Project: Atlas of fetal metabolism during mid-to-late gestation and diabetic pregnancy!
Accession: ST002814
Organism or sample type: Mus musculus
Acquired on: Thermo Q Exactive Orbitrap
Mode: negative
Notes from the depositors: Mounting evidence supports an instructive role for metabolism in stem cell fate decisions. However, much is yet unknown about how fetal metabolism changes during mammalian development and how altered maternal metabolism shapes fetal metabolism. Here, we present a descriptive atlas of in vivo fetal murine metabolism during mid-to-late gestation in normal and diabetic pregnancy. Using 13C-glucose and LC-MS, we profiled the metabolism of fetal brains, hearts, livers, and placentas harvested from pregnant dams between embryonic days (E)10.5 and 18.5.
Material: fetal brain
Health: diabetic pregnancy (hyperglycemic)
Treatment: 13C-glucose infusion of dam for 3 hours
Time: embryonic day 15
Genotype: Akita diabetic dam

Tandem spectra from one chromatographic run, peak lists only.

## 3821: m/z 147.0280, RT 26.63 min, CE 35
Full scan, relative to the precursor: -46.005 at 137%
strong (>30%): 56.0717 61.9866 68.1089 68.7265 103.5389 144.7786 147.0271

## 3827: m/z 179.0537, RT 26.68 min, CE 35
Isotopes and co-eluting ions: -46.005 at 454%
strong (>30%): 87.0073 108.9880 121.9187 161.0442 179.0544

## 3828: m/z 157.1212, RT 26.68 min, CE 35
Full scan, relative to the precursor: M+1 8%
strong (>30%): 157.1213
medium (5-30%): 113.0589
weak (<5%): 63.0720 72.8946 90.9693

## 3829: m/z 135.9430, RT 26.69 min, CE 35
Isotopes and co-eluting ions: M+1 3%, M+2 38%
strong (>30%): 109.9401 135.9430

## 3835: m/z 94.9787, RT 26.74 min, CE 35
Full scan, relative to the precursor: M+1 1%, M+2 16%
strong (>30%): 76.9682 94.9786

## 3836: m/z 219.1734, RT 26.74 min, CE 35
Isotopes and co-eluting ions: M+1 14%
strong (>30%): 219.1735
weak (<5%): 219.0868 219.1133 219.2479 219.2713

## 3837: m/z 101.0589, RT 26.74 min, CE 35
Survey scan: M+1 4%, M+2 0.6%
strong (>30%): 56.9941 60.9914 101.0588
medium (5-30%): 99.0407

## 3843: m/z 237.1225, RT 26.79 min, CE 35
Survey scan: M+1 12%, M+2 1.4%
strong (>30%): 166.0521 237.1225
medium (5-30%): 193.1325

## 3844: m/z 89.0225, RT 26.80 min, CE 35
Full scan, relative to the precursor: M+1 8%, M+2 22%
strong (>30%): 89.0225
medium (5-30%): 73.0097
weak (<5%): 71.0119

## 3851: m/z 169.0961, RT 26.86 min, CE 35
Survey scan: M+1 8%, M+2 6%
strong (>30%): 169.0961
medium (5-30%): 71.0120 125.0950
weak (<5%): 85.0023 87.0457 139.9133 142.1219 158.0559

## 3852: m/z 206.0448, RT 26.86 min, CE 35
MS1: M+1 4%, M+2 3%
strong (>30%): 166.0522
medium (5-30%): 79.9554

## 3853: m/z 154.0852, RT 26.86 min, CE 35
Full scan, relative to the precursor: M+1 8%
strong (>30%): 154.0853
medium (5-30%): 85.0025 127.0242 135.8200

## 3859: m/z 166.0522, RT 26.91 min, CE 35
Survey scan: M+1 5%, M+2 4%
strong (>30%): 79.9555 166.0522
weak (<5%): 68.9939 80.9632

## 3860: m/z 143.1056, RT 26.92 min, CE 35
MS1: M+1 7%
strong (>30%): 143.1055
medium (5-30%): 78.9983 99.0431
weak (<5%): 71.9731 99.0792 99.9237

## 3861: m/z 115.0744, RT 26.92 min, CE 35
strong (>30%): 71.0120 115.0746
medium (5-30%): 68.9939 71.0484
weak (<5%): 59.9833

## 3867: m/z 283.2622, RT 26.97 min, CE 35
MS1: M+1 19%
strong (>30%): 283.2621
weak (<5%): 84.9608 109.1415 125.8384 166.0524 266.2676

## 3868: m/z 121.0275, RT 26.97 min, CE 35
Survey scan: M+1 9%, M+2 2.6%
strong (>30%): 121.0274
medium (5-30%): 70.9763 72.9893 79.9554 93.0328 94.9911

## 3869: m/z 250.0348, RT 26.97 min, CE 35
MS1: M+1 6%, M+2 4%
strong (>30%): 166.0522

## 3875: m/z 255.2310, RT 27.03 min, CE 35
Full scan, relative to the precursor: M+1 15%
strong (>30%): 255.2309
weak (<5%): 83.9550 96.0838 108.0824 166.0516

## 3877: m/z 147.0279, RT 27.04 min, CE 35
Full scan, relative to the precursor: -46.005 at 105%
strong (>30%): 85.0276 107.0147 147.0268
medium (5-30%): 70.9197 74.9393

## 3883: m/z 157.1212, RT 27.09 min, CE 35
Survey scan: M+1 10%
strong (>30%): 157.1214
medium (5-30%): 90.9694 113.0587
weak (<5%): 122.9309

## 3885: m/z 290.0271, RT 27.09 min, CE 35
strong (>30%): 166.0520
medium (5-30%): 56.6525 62.3760 102.4056 104.2341 109.5861 140.4453 160.0727

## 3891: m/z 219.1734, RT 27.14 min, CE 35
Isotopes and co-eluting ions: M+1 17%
strong (>30%): 219.1735
weak (<5%): 219.0805 219.1132 219.1292 219.2549

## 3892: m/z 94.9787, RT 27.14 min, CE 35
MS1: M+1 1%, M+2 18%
strong (>30%): 76.9682 94.9786

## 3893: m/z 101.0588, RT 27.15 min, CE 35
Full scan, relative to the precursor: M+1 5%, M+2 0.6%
strong (>30%): 56.9941 60.9914 101.0588
weak (<5%): 61.9865 99.0408

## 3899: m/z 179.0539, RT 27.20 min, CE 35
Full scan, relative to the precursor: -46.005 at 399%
strong (>30%): 60.1426 65.1027 81.3212 82.6119 87.0065 91.2429 91.2484 94.9790

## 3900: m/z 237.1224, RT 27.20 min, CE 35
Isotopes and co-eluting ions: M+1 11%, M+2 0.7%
strong (>30%): 166.0522 237.1224
medium (5-30%): 193.1324

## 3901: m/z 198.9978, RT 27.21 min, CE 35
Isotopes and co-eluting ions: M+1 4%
strong (>30%): 68.9940 128.9948
medium (5-30%): 58.9921 146.9856
weak (<5%): 180.9415

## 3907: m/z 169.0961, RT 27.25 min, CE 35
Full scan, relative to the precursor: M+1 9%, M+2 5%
strong (>30%): 169.0961
medium (5-30%): 71.0118 125.0953
weak (<5%): 66.0331 68.0125 139.0928 142.1215 150.0547

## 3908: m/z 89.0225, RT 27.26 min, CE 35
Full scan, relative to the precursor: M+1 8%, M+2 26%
strong (>30%): 89.0225
medium (5-30%): 73.0095
weak (<5%): 59.0120 68.9300 79.0565

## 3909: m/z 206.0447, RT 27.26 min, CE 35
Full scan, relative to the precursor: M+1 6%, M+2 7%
strong (>30%): 166.0521
medium (5-30%): 79.9553

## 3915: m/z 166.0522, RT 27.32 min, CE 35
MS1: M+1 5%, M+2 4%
strong (>30%): 79.9555 166.0522
medium (5-30%): 68.9940
weak (<5%): 80.9634

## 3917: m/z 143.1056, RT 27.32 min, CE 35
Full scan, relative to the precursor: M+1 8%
strong (>30%): 143.1056
medium (5-30%): 78.9982 99.0434 99.9238
weak (<5%): 53.0149 89.0126 93.0678 99.0791 134.8465

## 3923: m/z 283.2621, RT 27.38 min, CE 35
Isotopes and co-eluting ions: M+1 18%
strong (>30%): 283.2621
weak (<5%): 58.9901 59.9188 126.8744 166.0526 234.7797

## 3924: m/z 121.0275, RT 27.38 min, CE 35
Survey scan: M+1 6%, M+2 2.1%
strong (>30%): 121.0274
medium (5-30%): 67.8924 79.9556 93.0326 94.9911 109.9350

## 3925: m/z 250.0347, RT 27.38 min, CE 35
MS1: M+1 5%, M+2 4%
strong (>30%): 166.0522

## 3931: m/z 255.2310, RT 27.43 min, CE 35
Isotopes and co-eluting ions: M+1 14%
strong (>30%): 255.2309
weak (<5%): 61.9869 98.0068 150.0410 166.0522

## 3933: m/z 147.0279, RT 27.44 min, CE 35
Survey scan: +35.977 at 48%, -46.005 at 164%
strong (>30%): 61.0146 65.0966 108.9272 127.0177 147.0265

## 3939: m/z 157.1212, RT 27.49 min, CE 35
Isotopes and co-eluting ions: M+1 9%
strong (>30%): 157.1214
medium (5-30%): 90.9694 113.0587
weak (<5%): 121.9526 129.0545

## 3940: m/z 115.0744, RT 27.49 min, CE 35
strong (>30%): 71.0121 115.0745
medium (5-30%): 59.0123 68.9941 71.0486 84.1100

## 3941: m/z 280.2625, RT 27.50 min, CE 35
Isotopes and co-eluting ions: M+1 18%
strong (>30%): 58.0281 280.2616
medium (5-30%): 59.4936 78.4208 91.2421

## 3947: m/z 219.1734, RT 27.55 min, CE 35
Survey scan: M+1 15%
strong (>30%): 219.1735
weak (<5%): 219.0733 219.0932 219.1150 219.1299 219.2455 219.2656

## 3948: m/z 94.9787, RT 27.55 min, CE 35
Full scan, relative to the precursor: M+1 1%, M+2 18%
strong (>30%): 76.9682 94.9787

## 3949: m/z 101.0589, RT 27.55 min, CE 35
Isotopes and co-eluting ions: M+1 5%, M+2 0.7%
strong (>30%): 56.9941 60.9914 101.0588
weak (<5%): 61.9864 99.0407

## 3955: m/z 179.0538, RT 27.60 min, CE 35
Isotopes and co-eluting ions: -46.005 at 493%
strong (>30%): 50.4931 62.0799 63.2635 77.6980 78.8961 87.0070 91.2433 116.4954

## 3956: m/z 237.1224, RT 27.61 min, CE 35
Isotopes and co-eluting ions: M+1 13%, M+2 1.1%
strong (>30%): 166.0522 237.1225
medium (5-30%): 193.1324
weak (<5%): 150.1277

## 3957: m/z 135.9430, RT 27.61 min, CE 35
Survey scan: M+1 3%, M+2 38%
strong (>30%): 109.9401 135.9429

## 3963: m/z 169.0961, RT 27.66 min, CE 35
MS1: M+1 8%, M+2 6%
strong (>30%): 169.0960
medium (5-30%): 125.0951
weak (<5%): 71.0121 76.0020 109.9043 118.0592

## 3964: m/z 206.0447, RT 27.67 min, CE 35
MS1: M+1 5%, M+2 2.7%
strong (>30%): 166.0522
medium (5-30%): 79.9554

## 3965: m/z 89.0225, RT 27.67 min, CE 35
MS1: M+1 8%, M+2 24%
strong (>30%): 89.0225
weak (<5%): 71.0120 73.0096 81.0447

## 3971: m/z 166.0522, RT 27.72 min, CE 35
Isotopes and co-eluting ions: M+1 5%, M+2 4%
strong (>30%): 79.9555 166.0522
weak (<5%): 68.9940 80.9634

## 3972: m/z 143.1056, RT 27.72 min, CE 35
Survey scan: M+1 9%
strong (>30%): 143.1057
medium (5-30%): 99.0430
weak (<5%): 68.9777 73.0278 78.9984 98.0583 100.0746

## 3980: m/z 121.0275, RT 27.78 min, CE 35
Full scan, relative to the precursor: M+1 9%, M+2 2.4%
strong (>30%): 121.0275
medium (5-30%): 75.9548 75.9594 79.9552 80.8944 93.0329 96.9223

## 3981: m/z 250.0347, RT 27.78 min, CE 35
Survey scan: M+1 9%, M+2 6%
strong (>30%): 166.0522

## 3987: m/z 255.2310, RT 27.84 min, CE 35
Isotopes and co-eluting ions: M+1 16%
strong (>30%): 255.2310
weak (<5%): 60.9158 65.9894 68.0676 166.0524

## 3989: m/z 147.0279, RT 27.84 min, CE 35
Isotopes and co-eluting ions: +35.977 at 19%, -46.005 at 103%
strong (>30%): 53.3608 59.8252 61.9868 66.5932 82.3398 84.0925 95.6877 104.7261

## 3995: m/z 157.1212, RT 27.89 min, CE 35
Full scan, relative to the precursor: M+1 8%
strong (>30%): 157.1213
medium (5-30%): 90.9693 113.0588
weak (<5%): 128.0222

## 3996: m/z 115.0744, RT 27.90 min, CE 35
strong (>30%): 71.0120 115.0745
medium (5-30%): 68.9941 71.0485 111.9481

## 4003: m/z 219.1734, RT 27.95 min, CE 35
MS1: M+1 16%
strong (>30%): 219.1734
weak (<5%): 219.0902 219.1135 219.1307 219.1355 219.2189 219.2702

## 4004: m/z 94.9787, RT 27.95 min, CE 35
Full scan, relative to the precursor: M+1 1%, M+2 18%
strong (>30%): 76.9682 94.9786

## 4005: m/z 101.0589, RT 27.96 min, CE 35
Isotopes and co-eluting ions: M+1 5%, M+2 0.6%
strong (>30%): 56.9941 60.9914 101.0588
weak (<5%): 73.0278 99.0408

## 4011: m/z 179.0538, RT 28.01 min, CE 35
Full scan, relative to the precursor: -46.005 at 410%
strong (>30%): 53.8623 70.2484 105.6646 117.5500 179.0547
